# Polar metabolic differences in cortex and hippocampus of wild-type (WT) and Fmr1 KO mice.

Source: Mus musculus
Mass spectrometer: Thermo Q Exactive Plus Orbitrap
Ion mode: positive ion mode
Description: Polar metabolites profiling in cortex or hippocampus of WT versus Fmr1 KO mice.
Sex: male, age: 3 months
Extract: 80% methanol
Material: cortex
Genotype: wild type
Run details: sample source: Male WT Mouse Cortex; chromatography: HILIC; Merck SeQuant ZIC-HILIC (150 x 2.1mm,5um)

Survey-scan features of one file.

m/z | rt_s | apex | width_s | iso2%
72.045 | 418 | 6.5e4 | 14 | -
374.239 | 420 | 4.6e5 | 23 | -
689.047 | 420 | 3.9e5 | 6 | -
652.344 | 420 | 2.8e5 | 13 | -
681.903 | 420 | 1.9e5 | 16 | -
218.114 | 420 | 1.5e5 | 87 | -
689.355 | 420 | 1.4e5 | 13 | -
242.019 | 420 | 1.0e5 | 10 | -
226.045 | 421 | 4.1e5 | 19 | -
95.050 | 421 | 3.9e5 | 14 | -
247.165 | 421 | 3.9e5 | 22 | -
121.065 | 421 | 1.7e5 | 20 | -
243.095 | 421 | 1.4e5 | 22 | -
204.063 | 421 | 1.2e5 | 9 | -
689.124 | 423 | 5.0e5 | 7 | -
134.081 | 423 | 4.3e5 | 20 | -
163.112 | 423 | 2.8e5 | 19 | -
87.092 | 423 | 1.7e5 | 143 | -
156.158 | 423 | 1.6e5 | 12 | -
714.374 | 423 | 1.5e5 | 22 | -
746.217 | 423 | 1.4e5 | 12 | -
124.048 | 423 | 1.4e5 | 10 | -
235.080 | 423 | 1.2e5 | 49 | -
219.098 | 423 | 1.2e5 | 29 | -
144.065 | 424 | 5.8e5 | 17 | -
146.111 | 424 | 2.5e5 | 20 | -
82.014 | 424 | 2.2e5 | 45 | -
639.901 | 424 | 1.8e5 | 9 | -
947.803 | 424 | 1.6e5 | 12 | -
162.084 | 424 | 1.6e5 | 22 | -
372.083 | 424 | 1.0e5 | 9 | -
350.101 | 426 | 2.8e5 | 19 | -
138.055 | 426 | 1.9e5 | 49 | -
407.110 | 426 | 1.4e5 | 14 | -
120.089 | 426 | 9.2e4 | 19 | -
100.076 | 427 | 4.5e5 | 20 | -
689.200 | 427 | 2.9e5 | 12 | -
746.299 | 427 | 1.8e5 | 29 | -
279.101 | 427 | 1.1e5 | 71 | -
274.092 | 427 | 9.2e4 | 9 | -
373.321 | 427 | 8.3e4 | 62 | -
112.112 | 428 | 2.0e5 | 126 | -
97.992 | 428 | 1.2e5 | 78 | -
143.154 | 428 | 9.8e4 | 36 | -
217.154 | 430 | 1.6e5 | 24 | -
115.087 | 430 | 1.2e5 | 9 | -
284.961 | 430 | 8.8e4 | 9 | -
246.145 | 431 | 1.9e5 | 16 | -
639.973 | 431 | 1.6e5 | 39 | -
596.215 | 431 | 1.2e5 | 13 | -
89.060 | 431 | 8.8e4 | 16 | -
103.039 | 433 | 4.8e5 | 23 | -
652.212 | 433 | 2.3e5 | 17 | -
128.954 | 433 | 2.1e5 | 32 | -
197.090 | 434 | 5.5e5 | 17 | -
144.102 | 434 | 3.5e5 | 19 | -
123.041 | 434 | 3.5e5 | 114 | -
274.187 | 434 | 1.5e5 | 20 | -
232.043 | 434 | 1.2e5 | 46 | -
233.063 | 436 | 2.3e5 | 14 | -
85.029 | 436 | 1.5e5 | 24 | -
159.149 | 436 | 1.1e5 | 82 | -
618.058 | 436 | 7.5e4 | 16 | -
173.092 | 437 | 5.7e5 | 22 | -
162.126 | 437 | 3.9e5 | 10 | -
203.139 | 437 | 3.3e5 | 29 | -
652.256 | 437 | 3.2e5 | 7 | -
244.129 | 437 | 2.5e5 | 24 | -
213.063 | 437 | 1.9e5 | 12 | -
101.060 | 437 | 1.4e5 | 85 | -
307.095 | 437 | 1.3e5 | 17 | -
324.217 | 437 | 8.5e4 | 46 | -
146.125 | 438 | 3.3e5 | 14 | -
243.109 | 438 | 1.3e5 | 23 | -
129.066 | 438 | 9.4e4 | 23 | -
188.035 | 440 | 1.6e5 | 22 | -
112.076 | 441 | 3.6e5 | 19 | -
688.893 | 441 | 3.0e5 | 9 | -
330.073 | 441 | 1.4e5 | 42 | -
131.118 | 441 | 1.1e5 | 36 | -
357.213 | 441 | 9.5e4 | 16 | -
89.071 | 441 | 8.2e4 | 29 | -
213.160 | 441 | 7.0e4 | 28 | -
596.076 | 443 | 2.8e5 | 23 | -
149.026 | 443 | 1.5e5 | 22 | -
247.129 | 443 | 1.3e5 | 16 | -
212.212 | 443 | 9.4e4 | 36 | -
115.070 | 443 | 7.4e4 | 17 | -
126.055 | 443 | 6.8e4 | 22 | -
279.118 | 444 | 2.3e5 | 20 | -
156.102 | 444 | 1.2e5 | 23 | -
271.143 | 444 | 1.0e5 | 25 | -
814.053 | 444 | 7.6e4 | 16 | -
89.060 | 444 | 7.5e4 | 22 | -
825.250 | 446 | 1.5e5 | 17 | -
144.138 | 446 | 7.8e4 | 20 | -
203.053 | 447 | 2.5e5 | 20 | -
203.103 | 447 | 2.2e5 | 19 | -
81.045 | 447 | 7.5e4 | 12 | -
118.082 | 447 | 6.6e4 | 15 | -
112.095 | 447 | 6.5e4 | 12 | -
269.039 | 449 | 4.9e5 | 16 | -
168.077 | 449 | 4.3e5 | 15 | -
344.091 | 449 | 3.3e5 | 14 | -
902.713 | 449 | 1.6e5 | 12 | -
173.021 | 449 | 1.5e5 | 17 | -
285.013 | 449 | 1.1e5 | 10 | -
261.144 | 449 | 1.1e5 | 10 | -
865.269 | 449 | 9.3e4 | 12 | -
291.021 | 449 | 8.6e4 | 20 | -
193.134 | 449 | 7.7e4 | 16 | -
284.961 | 449 | 7.0e4 | 17 | -
334.140 | 449 | 6.5e4 | 12 | -
204.098 | 450 | 1.4e5 | 17 | -
270.119 | 450 | 1.4e5 | 20 | -
606.989 | 450 | 1.0e5 | 13 | -
91.030 | 450 | 7.8e4 | 20 | -
176.092 | 451 | 5.3e5 | 17 | -
406.132 | 451 | 4.5e5 | 19 | -
262.128 | 451 | 3.3e5 | 17 | -
244.980 | 451 | 1.9e5 | 22 | -
902.934 | 451 | 1.2e5 | 15 | -
400.132 | 451 | 1.2e5 | 13 | -
422.106 | 451 | 1.1e5 | 16 | -
127.050 | 451 | 9.8e4 | 16 | -
332.075 | 451 | 8.7e4 | 16 | -
183.186 | 451 | 7.2e4 | 17 | -
229.118 | 451 | 5.8e4 | 12 | -
161.096 | 451 | 5.6e4 | 12 | -
238.972 | 451 | 5.6e4 | 9 | -
379.128 | 451 | 5.4e4 | 7 | -
118.091 | 451 | 4.9e4 | 9 | -
291.155 | 453 | 2.5e5 | 16 | -
293.063 | 453 | 1.8e5 | 17 | -
300.975 | 453 | 1.5e5 | 20 | -
322.107 | 454 | 2.8e5 | 17 | -
278.993 | 454 | 2.2e5 | 16 | -
441.155 | 454 | 1.3e5 | 17 | -
222.097 | 454 | 8.9e4 | 17 | -
183.005 | 454 | 6.8e4 | 12 | -
360.140 | 454 | 6.0e4 | 10 | -
140.995 | 456 | 3.7e5 | 16 | -
429.208 | 456 | 1.7e5 | 20 | -
372.083 | 456 | 1.4e5 | 16 | -
340.198 | 456 | 1.3e5 | 23 | -
246.074 | 456 | 1.2e5 | 13 | -
389.104 | 456 | 1.0e5 | 17 | -
384.150 | 456 | 1.0e5 | 22 | -
115.087 | 456 | 6.2e4 | 12 | -
82.066 | 456 | 5.9e4 | 7 | -
300.165 | 457 | 5.7e5 | 17 | -
308.091 | 457 | 5.6e5 | 36 | -
350.101 | 457 | 2.2e5 | 19 | -
192.050 | 457 | 1.9e5 | 36 | -
275.135 | 457 | 1.8e5 | 19 | -
130.050 | 457 | 1.3e5 | 33 | -
202.019 | 457 | 1.2e5 | 19 | -
214.099 | 457 | 1.2e5 | 28 | -
212.085 | 457 | 1.1e5 | 25 | -
378.150 | 457 | 7.7e4 | 10 | -
255.107 | 457 | 7.3e4 | 10 | -
639.760 | 459 | 1.6e5 | 14 | -
236.113 | 459 | 8.0e4 | 19 | -
418.068 | 460 | 1.6e5 | 16 | -
395.159 | 460 | 1.0e5 | 12 | -
766.448 | 460 | 8.6e4 | 16 | -
351.158 | 460 | 6.4e4 | 13 | -
219.098 | 462 | 5.1e5 | 16 | -
314.084 | 462 | 2.2e5 | 17 | -
187.108 | 462 | 1.3e5 | 19 | -
117.102 | 462 | 8.3e4 | 22 | -
101.108 | 462 | 6.7e4 | 25 | -
349.117 | 463 | 5.0e5 | 16 | -
402.094 | 463 | 4.8e5 | 17 | -
174.076 | 463 | 4.1e5 | 17 | -
362.101 | 463 | 3.4e5 | 19 | -
263.074 | 463 | 2.4e5 | 19 | -
284.197 | 463 | 2.0e5 | 46 | -
766.590 | 463 | 1.6e5 | 19 | -
176.128 | 463 | 1.6e5 | 17 | -
337.160 | 463 | 1.2e5 | 12 | -
766.304 | 463 | 1.0e5 | 13 | -
247.140 | 463 | 1.0e5 | 16 | -
233.149 | 463 | 8.8e4 | 10 | -
276.191 | 465 | 2.5e5 | 9 | -
128.071 | 465 | 2.2e5 | 16 | -
147.076 | 465 | 8.2e4 | 29 | -
174.040 | 465 | 7.3e4 | 19 | -
640.045 | 466 | 1.8e5 | 16 | -
825.480 | 466 | 1.3e5 | 7 | -
440.061 | 466 | 1.2e5 | 7 | -
233.059 | 466 | 1.1e5 | 16 | -
689.123 | 467 | 5.4e5 | 11 | -
688.114 | 467 | 3.9e5 | 17 | -
355.170 | 467 | 3.4e5 | 14 | -
296.066 | 467 | 3.0e5 | 14 | -
74.014 | 467 | 2.5e5 | 12 | -
114.055 | 467 | 1.6e5 | 16 | -
649.104 | 467 | 1.4e5 | 12 | -
256.081 | 467 | 1.3e5 | 6 | -
213.094 | 467 | 8.1e4 | 26 | -
258.132 | 469 | 3.9e5 | 6 | -
325.056 | 469 | 3.1e5 | 17 | -
290.134 | 469 | 2.6e5 | 17 | -
895.357 | 469 | 1.6e5 | 10 | -
382.118 | 469 | 9.5e4 | 14 | -
361.087 | 470 | 5.0e5 | 19 | -
814.418 | 470 | 1.8e5 | 11 | -
469.198 | 470 | 1.2e5 | 9 | -
688.893 | 472 | 5.2e5 | 16 | -
688.971 | 472 | 4.4e5 | 19 | -
746.467 | 472 | 3.3e5 | 23 | -
559.157 | 472 | 3.0e5 | 9 | -
814.145 | 472 | 2.9e5 | 10 | -
250.086 | 472 | 1.3e5 | 11 | -
426.047 | 473 | 4.3e5 | 9 | -
814.236 | 473 | 3.5e5 | 11 | -
605.172 | 473 | 2.1e5 | 7 | -
262.102 | 475 | 4.1e5 | 16 | -
689.201 | 475 | 3.7e5 | 19 | -
307.083 | 475 | 3.5e5 | 11 | -
769.123 | 475 | 2.7e5 | 17 | -
265.085 | 475 | 2.7e5 | 17 | -
746.132 | 476 | 3.0e5 | 9 | -
258.065 | 477 | 5.1e5 | 13 | -
370.052 | 477 | 4.5e5 | 30 | -
86.097 | 477 | 3.3e5 | 20 | -
257.975 | 477 | 2.7e5 | 13 | -
542.068 | 479 | 4.4e5 | 16 | -
283.110 | 485 | 3.0e5 | 7 | -
265.151 | 485 | 2.2e5 | 14 | -
136.048 | 486 | 5.6e5 | 20 | -
87.079 | 489 | 5.1e5 | 16 | -
795.182 | 492 | 4.0e5 | 13 | -
72.056 | 493 | 4.9e5 | 20 | -
115.064 | 496 | 3.0e5 | 24 | -
249.155 | 497 | 5.7e5 | 33 | -
746.550 | 497 | 3.5e5 | 30 | -
542.068 | 500 | 2.6e5 | 16 | -
333.063 | 500 | 1.8e5 | 10 | -
367.149 | 502 | 3.5e5 | 24 | -
426.047 | 504 | 3.1e5 | 11 | -
272.091 | 506 | 2.7e5 | 11 | -
147.134 | 506 | 2.2e5 | 11 | -
130.098 | 506 | 1.9e5 | 17 | -
230.096 | 507 | 5.8e5 | 17 | -
746.299 | 507 | 5.7e5 | 10 | -
189.123 | 507 | 5.2e5 | 18 | -
112.040 | 507 | 2.7e5 | 13 | -
689.201 | 509 | 5.8e5 | 10 | -
171.076 | 509 | 5.5e5 | 14 | -
225.131 | 509 | 2.2e5 | 157 | -
85.042 | 509 | 2.1e5 | 34 | -
167.049 | 510 | 4.7e5 | 16 | -
172.060 | 510 | 3.4e5 | 18 | -
110.007 | 510 | 2.4e5 | 14 | -
398.033 | 510 | 2.2e5 | 13 | -
173.092 | 510 | 2.1e5 | 11 | -
688.893 | 511 | 4.9e5 | 7 | -
95.013 | 511 | 3.1e5 | 11 | -
152.038 | 511 | 2.9e5 | 17 | -
130.033 | 511 | 2.7e5 | 24 | -
876.107 | 511 | 2.2e5 | 8 | -
192.050 | 511 | 1.8e5 | 7 | -
523.048 | 511 | 1.8e5 | 10 | -
315.142 | 511 | 1.7e5 | 28 | -
200.184 | 511 | 1.4e5 | 17 | -
148.004 | 513 | 5.3e5 | 24 | -
683.134 | 513 | 4.1e5 | 18 | -
688.969 | 513 | 3.4e5 | 10 | -
278.125 | 513 | 1.8e5 | 21 | -
378.047 | 513 | 1.5e5 | 7 | -
751.094 | 514 | 4.8e5 | 10 | -
104.066 | 514 | 4.1e5 | 18 | -
202.071 | 514 | 3.7e5 | 18 | -
126.037 | 514 | 3.7e5 | 16 | -
126.009 | 514 | 2.8e5 | 11 | -
177.039 | 514 | 1.6e5 | 8 | -
523.104 | 516 | 5.1e5 | 13 | -
251.069 | 516 | 1.5e5 | 14 | -
604.129 | 516 | 1.5e5 | 11 | -
91.030 | 516 | 1.3e5 | 7 | -
124.059 | 516 | 1.2e5 | 11 | -
126.031 | 517 | 2.3e5 | 14 | -
290.080 | 517 | 1.9e5 | 23 | -
129.055 | 517 | 1.8e5 | 11 | -
433.105 | 517 | 1.6e5 | 17 | -
184.061 | 518 | 4.0e5 | 37 | -
291.064 | 518 | 2.8e5 | 25 | -
746.216 | 518 | 2.6e5 | 13 | -
273.075 | 518 | 2.2e5 | 11 | -
479.114 | 518 | 2.0e5 | 14 | -
184.049 | 518 | 1.7e5 | 7 | -
256.093 | 518 | 1.5e5 | 11 | -
162.022 | 520 | 3.9e5 | 27 | -
229.085 | 520 | 1.9e5 | 8 | -
305.047 | 520 | 1.5e5 | 14 | -
746.385 | 521 | 4.7e5 | 10 | -
688.814 | 521 | 2.4e5 | 13 | -
425.044 | 521 | 2.2e5 | 27 | -
648.118 | 521 | 2.0e5 | 10 | -
129.102 | 521 | 1.6e5 | 152 | -
77.022 | 521 | 1.5e5 | 17 | -
384.114 | 523 | 4.1e5 | 21 | -
70.037 | 523 | 2.1e5 | 17 | -
142.032 | 523 | 1.6e5 | 20 | -
104.036 | 523 | 1.4e5 | 11 | -
116.017 | 523 | 1.3e5 | 20 | -
114.111 | 523 | 9.7e4 | 14 | -
79.042 | 524 | 5.0e5 | 27 | -
210.087 | 524 | 4.7e5 | 17 | -
298.097 | 524 | 3.1e5 | 20 | -
104.064 | 524 | 2.4e5 | 21 | -
245.059 | 524 | 1.7e5 | 18 | -
146.165 | 526 | 4.8e5 | 30 | -
308.072 | 526 | 3.6e5 | 11 | -
228.232 | 526 | 1.7e5 | 167 | -
194.084 | 526 | 1.4e5 | 21 | -
263.054 | 527 | 2.5e5 | 18 | -
443.134 | 527 | 1.8e5 | 17 | -
228.111 | 527 | 1.4e5 | 11 | -
86.064 | 528 | 3.1e5 | 16 | -
128.071 | 528 | 2.6e5 | 20 | -
76.022 | 528 | 2.2e5 | 25 | -
112.112 | 528 | 1.6e5 | 21 | -
266.123 | 528 | 1.5e5 | 13 | -
239.149 | 528 | 1.4e5 | 21 | -
86.052 | 528 | 1.3e5 | 8 | -
184.047 | 530 | 5.2e5 | 18 | -
86.063 | 530 | 3.6e5 | 13 | -
131.034 | 530 | 3.3e5 | 14 | -
491.157 | 530 | 2.9e5 | 11 | -
346.047 | 530 | 2.9e5 | 11 | -
104.078 | 530 | 2.2e5 | 18 | -
259.190 | 530 | 1.9e5 | 180 | -
746.549 | 530 | 1.7e5 | 10 | -
104.076 | 531 | 4.0e5 | 11 | -
104.081 | 531 | 2.8e5 | 13 | -
183.993 | 531 | 2.1e5 | 18 | -
615.174 | 531 | 2.1e5 | 11 | -
181.045 | 531 | 1.7e5 | 8 | -
395.161 | 531 | 1.7e5 | 14 | -
104.037 | 531 | 1.6e5 | 11 | -
107.049 | 531 | 1.6e5 | 27 | -
746.301 | 533 | 4.6e5 | 13 | -
104.059 | 533 | 3.1e5 | 14 | -
689.277 | 533 | 3.0e5 | 21 | -
102.092 | 533 | 1.9e5 | 180 | -
238.045 | 534 | 3.1e5 | 20 | -
98.024 | 534 | 3.0e5 | 25 | -
746.130 | 534 | 2.7e5 | 20 | -
222.029 | 534 | 1.8e5 | 14 | -
113.000 | 535 | 1.7e5 | 18 | -
85.029 | 537 | 5.0e5 | 24 | -
70.029 | 537 | 4.7e5 | 18 | -
148.068 | 537 | 4.7e5 | 17 | -
166.063 | 537 | 3.7e5 | 21 | -
76.040 | 537 | 2.4e5 | 18 | -
427.106 | 537 | 2.2e5 | 10 | -
168.044 | 537 | 2.0e5 | 16 | -
611.102 | 537 | 1.7e5 | 11 | -
735.119 | 537 | 1.5e5 | 14 | -
513.139 | 537 | 1.4e5 | 7 | -
345.078 | 537 | 1.0e5 | 10 | -
560.079 | 538 | 5.1e5 | 24 | -
184.098 | 538 | 4.7e5 | 16 | -
184.090 | 538 | 3.4e5 | 17 | -
178.060 | 538 | 2.8e5 | 23 | -
424.195 | 538 | 2.5e5 | 11 | -
264.047 | 538 | 2.2e5 | 24 | -
746.467 | 538 | 1.9e5 | 17 | -
135.042 | 538 | 1.2e5 | 21 | -
130.065 | 538 | 1.2e5 | 11 | -
345.105 | 538 | 9.7e4 | 10 | -
131.034 | 540 | 5.6e5 | 16 | -
130.055 | 540 | 3.8e5 | 20 | -
130.046 | 540 | 3.7e5 | 20 | -
184.056 | 540 | 3.6e5 | 28 | -
340.028 | 540 | 2.0e5 | 28 | -
187.081 | 540 | 1.9e5 | 18 | -
336.140 | 541 | 2.4e5 | 20 | -
618.449 | 541 | 1.7e5 | 31 | -
116.071 | 542 | 5.3e5 | 20 | -
148.051 | 542 | 3.4e5 | 18 | -
157.074 | 542 | 3.1e5 | 18 | -
70.066 | 542 | 2.3e5 | 24 | -
285.119 | 542 | 1.8e5 | 23 | -
219.097 | 542 | 1.2e5 | 21 | -
113.071 | 544 | 5.1e5 | 18 | -
93.045 | 544 | 4.6e5 | 16 | -
115.087 | 544 | 2.5e5 | 18 | -
284.053 | 544 | 2.0e5 | 21 | -
173.021 | 545 | 4.3e5 | 23 | -
203.049 | 545 | 2.2e5 | 25 | -
111.056 | 545 | 1.6e5 | 21 | -
855.064 | 545 | 1.3e5 | 13 | -
95.061 | 547 | 3.4e5 | 20 | -
98.097 | 547 | 1.0e5 | 53 | -
706.225 | 548 | 4.3e5 | 6 | -
98.060 | 548 | 3.0e5 | 18 | -
